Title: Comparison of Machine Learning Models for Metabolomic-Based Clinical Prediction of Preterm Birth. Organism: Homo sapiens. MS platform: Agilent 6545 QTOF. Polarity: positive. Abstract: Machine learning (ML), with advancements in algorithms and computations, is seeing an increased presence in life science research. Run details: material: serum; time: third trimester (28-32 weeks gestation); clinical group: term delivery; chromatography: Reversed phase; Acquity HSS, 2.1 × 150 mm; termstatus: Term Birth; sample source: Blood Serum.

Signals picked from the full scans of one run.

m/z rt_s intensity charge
411.030 107 6.2e2 -
166.017 107 3.5e3 -
56.964 107 1.6e3 -
181.989 107 1.3e3 -
107.541 107 1.0e3 -
373.077 107 9.4e2 -
288.074 107 8.7e2 -
521.087 107 8.2e2 -
230.033 107 6.3e2 -
154.047 107 3.8e3 1
395.058 107 3.6e3 1
184.027 107 2.8e3 -
97.991 107 2.6e3 -
293.053 107 2.3e3 -
133.051 107 2.2e3 -
101.950 107 1.5e3 -
109.023 107 1.5e3 -
164.920 107 1.2e3 -
143.001 107 1.2e3 -
351.095 107 1.0e3 -
339.095 107 9.6e2 -
303.035 107 8.7e2 -
127.036 107 8.6e2 -
241.026 107 8.5e2 -
205.997 107 8.2e2 -
87.028 107 7.9e2 -
233.059 107 7.3e2 -
126.530 107 7.0e2 -
169.025 107 6.2e2 -
247.048 108 4.8e3 1
269.030 108 4.6e3 1
275.047 108 3.2e3 1
219.053 108 1.5e3 -
217.038 108 9.5e2 -
354.007 108 8.3e2 -
361.076 108 2.1e3 1
69.033 108 1.8e3 -
193.997 108 1.6e3 -
262.013 108 8.3e2 -
90.028 108 6.6e2 -
236.051 108 8.5e2 -
225.054 108 7.7e2 -
170.996 108 6.4e2 -
69.515 109 1.0e3 -
281.053 109 7.9e2 -
203.139 109 2.2e3 -
255.083 109 1.4e3 -
227.052 109 1.3e3 -
419.118 110 6.5e2 -
293.089 110 3.3e3 -
252.038 110 1.3e3 -
299.106 110 1.2e3 -
190.107 110 8.2e2 -
141.049 110 1.2e3 -
216.123 110 1.1e3 -
168.122 111 1.1e3 -
233.099 111 1.1e3 -
89.059 111 8.4e2 -
189.051 111 1.6e3 -
284.112 112 1.6e3 -
297.090 113 9.1e2 -
143.068 113 2.4e3 -
88.932 113 1.1e3 -
259.078 114 4.3e3 1
116.016 114 4.3e3 -
157.046 114 8.0e2 -
176.127 115 6.8e2 -
124.544 115 6.2e2 -
275.109 115 3.5e3 -
235.034 116 2.3e3 -
137.998 116 1.3e3 -
217.097 116 1.2e3 -
210.073 116 1.1e3 -
293.146 116 9.3e2 -
171.020 116 3.1e3 -
202.107 116 8.5e2 -
223.105 117 2.2e3 -
303.103 117 1.1e3 -
277.058 117 6.6e2 -
100.075 118 2.2e3 -
90.091 118 1.9e3 -
170.050 118 2.7e3 -
231.017 118 7.8e2 -
338.340 118 6.4e2 -
166.041 118 7.4e2 -
231.083 119 4.7e3 1
184.094 119 1.3e3 -
167.002 119 1.1e3 -
93.010 119 8.8e2 -
245.062 119 8.7e2 -
148.006 119 6.2e2 -
113.523 119 1.8e3 -
181.058 119 1.4e3 -
154.083 119 2.3e3 -
235.136 119 7.6e2 -
159.076 119 7.3e2 -
139.033 120 2.0e3 -
172.133 120 3.6e3 -
204.123 120 2.9e3 1
242.063 120 6.6e2 -
